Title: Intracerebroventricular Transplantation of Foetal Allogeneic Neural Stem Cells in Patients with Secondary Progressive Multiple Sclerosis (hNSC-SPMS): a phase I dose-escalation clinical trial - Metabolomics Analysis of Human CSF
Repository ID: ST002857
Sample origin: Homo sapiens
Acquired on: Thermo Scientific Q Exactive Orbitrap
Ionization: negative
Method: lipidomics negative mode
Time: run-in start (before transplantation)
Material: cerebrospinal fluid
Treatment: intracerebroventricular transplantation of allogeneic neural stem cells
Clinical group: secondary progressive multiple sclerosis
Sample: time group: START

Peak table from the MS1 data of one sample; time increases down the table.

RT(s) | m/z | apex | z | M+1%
250 | 633.036 | 8.7e3 | - | -
250 | 485.004 | 7.4e3 | - | -
251 | 306.201 | 9.6e3 | - | -
251 | 229.144 | 7.2e3 | - | -
252 | 336.968 | 9.1e3 | - | -
252 | 232.965 | 2.5e4 | - | -
252 | 259.122 | 9.2e3 | - | -
252 | 125.071 | 8.8e3 | - | -
252 | 188.082 | 8.6e3 | - | -
252 | 199.046 | 8.3e3 | - | -
252 | 282.252 | 7.8e3 | - | -
252 | 175.133 | 7.5e3 | - | -
253 | 284.162 | 1.0e4 | - | -
253 | 285.271 | 9.2e3 | - | -
253 | 989.836 | 1.4e4 | - | -
253 | 359.151 | 7.7e3 | - | -
253 | 243.180 | 7.2e3 | - | -
253 | 481.303 | 7.9e3 | - | -
253 | 327.193 | 6.4e3 | - | -
255 | 223.109 | 1.0e4 | - | -
255 | 212.948 | 7.9e3 | - | -
255 | 954.862 | 4.9e4 | 1 | 52
255 | 991.836 | 8.8e3 | - | -
255 | 200.173 | 8.1e3 | - | -
256 | 1016.855 | 1.4e4 | - | -
256 | 164.963 | 1.0e4 | - | -
256 | 468.289 | 1.0e4 | - | -
256 | 695.300 | 8.9e3 | - | -
256 | 171.066 | 8.2e3 | - | -
256 | 128.034 | 8.2e3 | - | -
256 | 159.102 | 9.6e3 | - | -
256 | 245.984 | 8.1e3 | - | -
256 | 160.097 | 7.6e3 | - | -
256 | 243.180 | 7.0e3 | - | -
257 | 330.292 | 1.3e4 | - | -
257 | 279.164 | 9.5e3 | - | -
257 | 407.266 | 4.3e4 | 1 | 29
257 | 223.376 | 2.1e4 | - | -
257 | 413.223 | 8.9e3 | - | -
258 | 953.860 | 6.1e4 | - | -
258 | 1028.899 | 1.3e4 | - | -
258 | 222.684 | 1.3e4 | - | -
258 | 182.930 | 1.1e5 | 1 | 15
258 | 222.680 | 1.7e4 | - | -
258 | 680.551 | 1.1e4 | - | -
258 | 301.024 | 1.1e4 | - | -
258 | 387.098 | 7.8e3 | - | -
259 | 329.289 | 5.2e4 | - | -
259 | 447.135 | 2.0e4 | - | -
259 | 443.243 | 1.9e4 | - | -
259 | 594.376 | 1.2e4 | - | -
259 | 222.977 | 1.1e4 | - | -
259 | 379.004 | 1.0e4 | - | -
259 | 475.384 | 9.7e3 | - | -
259 | 618.486 | 9.7e3 | - | -
259 | 449.295 | 9.6e3 | - | -
259 | 321.051 | 9.6e3 | - | -
259 | 412.162 | 4.1e4 | - | -
259 | 162.842 | 2.8e4 | - | -
259 | 548.425 | 1.4e4 | - | -
259 | 205.159 | 9.1e3 | - | -
259 | 143.990 | 8.3e3 | - | -
260 | 305.198 | 7.7e4 | 1 | 16
260 | 471.301 | 2.1e4 | 1 | 41
260 | 1027.897 | 1.7e4 | - | -
260 | 956.863 | 1.0e4 | - | -
260 | 704.599 | 9.5e3 | - | -
260 | 282.252 | 9.3e3 | - | -
260 | 425.054 | 9.3e3 | - | -
260 | 605.447 | 8.8e3 | - | -
260 | 1073.847 | 7.8e3 | - | -
260 | 991.835 | 1.0e4 | - | -
260 | 201.113 | 7.4e3 | - | -
261 | 509.362 | 5.6e4 | 1 | 40
261 | 1097.956 | 1.2e4 | - | -
261 | 705.572 | 1.2e4 | - | -
261 | 289.033 | 1.1e4 | - | -
261 | 194.981 | 8.6e3 | - | -
261 | 365.219 | 1.3e4 | - | -
261 | 643.577 | 1.2e4 | - | -
261 | 388.030 | 1.0e4 | - | -
261 | 285.271 | 1.0e4 | - | -
261 | 316.979 | 8.5e3 | - | -
261 | 245.984 | 8.4e3 | - | -
261 | 212.948 | 7.7e3 | - | -
262 | 165.837 | 4.8e4 | - | -
262 | 463.235 | 1.8e4 | - | -
262 | 535.405 | 1.8e4 | - | -
262 | 278.188 | 1.8e4 | - | -
262 | 454.173 | 1.2e4 | - | -
262 | 582.981 | 1.1e4 | - | -
262 | 773.635 | 1.1e4 | - | -
262 | 146.866 | 9.9e3 | - | -
262 | 520.393 | 9.8e3 | - | -
262 | 270.252 | 8.3e3 | - | -
262 | 422.191 | 1.5e4 | - | -
262 | 672.101 | 1.1e4 | - | -
262 | 200.173 | 1.1e4 | - | -
262 | 717.614 | 1.0e4 | - | -
262 | 258.984 | 9.7e3 | - | -
262 | 233.155 | 9.0e3 | - | -
262 | 159.978 | 8.1e3 | - | -
262 | 387.027 | 6.1e4 | - | -
262 | 184.927 | 5.2e4 | - | -
262 | 239.077 | 4.4e4 | - | -
262 | 171.888 | 3.1e4 | - | -
262 | 547.423 | 3.0e4 | - | -
262 | 551.033 | 2.5e4 | - | -
262 | 375.294 | 2.1e4 | - | -
262 | 391.306 | 1.5e4 | - | -
262 | 237.029 | 1.0e4 | - | -
262 | 159.102 | 9.0e3 | - | -
262 | 673.099 | 8.3e3 | - | -
263 | 168.913 | 2.0e4 | - | -
263 | 177.981 | 1.4e4 | - | -
263 | 429.124 | 9.7e3 | - | -
263 | 243.180 | 8.6e3 | - | -
263 | 126.055 | 8.0e3 | - | -
263 | 300.045 | 7.9e3 | - | -
263 | 417.193 | 5.4e4 | - | -
263 | 212.927 | 1.8e4 | - | -
263 | 177.968 | 1.5e4 | - | -
263 | 743.381 | 9.2e3 | - | -
263 | 512.362 | 8.5e3 | - | -
264 | 325.185 | 7.7e4 | - | -
264 | 263.950 | 3.8e4 | - | -
264 | 489.250 | 2.9e4 | 1 | 32
264 | 502.209 | 1.4e4 | - | -
264 | 239.159 | 1.3e4 | - | -
264 | 664.984 | 9.1e3 | - | -
264 | 229.144 | 7.8e3 | - | -
264 | 311.169 | 8.6e4 | - | -
264 | 453.206 | 3.6e4 | - | -
264 | 467.287 | 3.2e4 | - | -
264 | 164.839 | 2.4e4 | - | -
264 | 343.192 | 1.9e4 | - | -
264 | 166.835 | 1.3e4 | - | -
264 | 359.151 | 1.0e4 | - | -
264 | 195.077 | 8.9e3 | - | -
264 | 284.031 | 8.7e3 | - | -
264 | 291.201 | 5.9e4 | - | -
264 | 157.907 | 3.0e4 | - | -
264 | 288.996 | 2.8e4 | - | -
264 | 567.007 | 2.1e4 | - | -
264 | 218.876 | 1.5e4 | - | -
264 | 715.039 | 1.3e4 | - | -
264 | 503.202 | 1.2e4 | - | -
264 | 164.071 | 8.4e3 | - | -
264 | 497.168 | 8.3e3 | - | -
264 | 506.249 | 8.3e3 | - | -
265 | 288.031 | 7.5e4 | - | -
265 | 126.904 | 3.2e4 | - | -
265 | 403.001 | 2.3e4 | - | -
265 | 572.113 | 2.0e4 | - | -
265 | 501.088 | 1.7e4 | - | -
265 | 418.196 | 1.5e4 | - | -
265 | 192.856 | 1.4e4 | - | -
265 | 222.680 | 1.3e4 | - | -
265 | 320.990 | 1.1e4 | - | -
265 | 371.157 | 1.1e4 | - | -
265 | 209.093 | 1.0e4 | - | -
265 | 162.019 | 8.9e3 | - | -
265 | 554.347 | 8.8e3 | - | -
265 | 279.164 | 8.7e3 | - | -
265 | 213.906 | 8.5e3 | - | -
265 | 394.982 | 7.7e3 | - | -
265 | 211.929 | 3.2e4 | - | -
265 | 166.993 | 2.9e4 | - | -
265 | 340.204 | 1.1e4 | - | -
265 | 215.129 | 9.8e3 | - | -
265 | 198.839 | 9.2e3 | - | -
265 | 524.081 | 7.2e3 | - | -
266 | 154.933 | 1.7e4 | - | -
266 | 281.125 | 1.4e4 | - | -
266 | 196.842 | 1.3e4 | - | -
266 | 270.216 | 1.2e4 | - | -
266 | 187.884 | 1.1e4 | - | -
266 | 388.030 | 9.1e3 | - | -
266 | 167.019 | 8.3e3 | - | -
266 | 701.334 | 1.8e4 | - | -
266 | 209.085 | 1.3e4 | - | -
266 | 441.018 | 1.0e4 | - | -
266 | 144.869 | 9.7e3 | - | -
266 | 337.945 | 9.5e3 | - | -
266 | 648.130 | 9.5e3 | - | -
267 | 222.952 | 2.2e4 | - | -
267 | 220.014 | 9.7e3 | - | -
267 | 605.447 | 7.1e3 | - | -
267 | 453.169 | 4.4e4 | - | -
267 | 297.153 | 3.8e4 | - | -
267 | 181.952 | 2.0e4 | - | -
267 | 224.140 | 1.0e4 | - | -
268 | 501.206 | 4.1e4 | - | -
268 | 245.895 | 2.8e4 | - | -
268 | 527.257 | 1.8e4 | - | -
268 | 647.131 | 1.7e4 | - | -
268 | 438.177 | 1.4e4 | - | -
268 | 170.910 | 1.4e4 | - | -
268 | 261.146 | 8.7e3 | - | -
268 | 497.168 | 8.0e3 | - | -
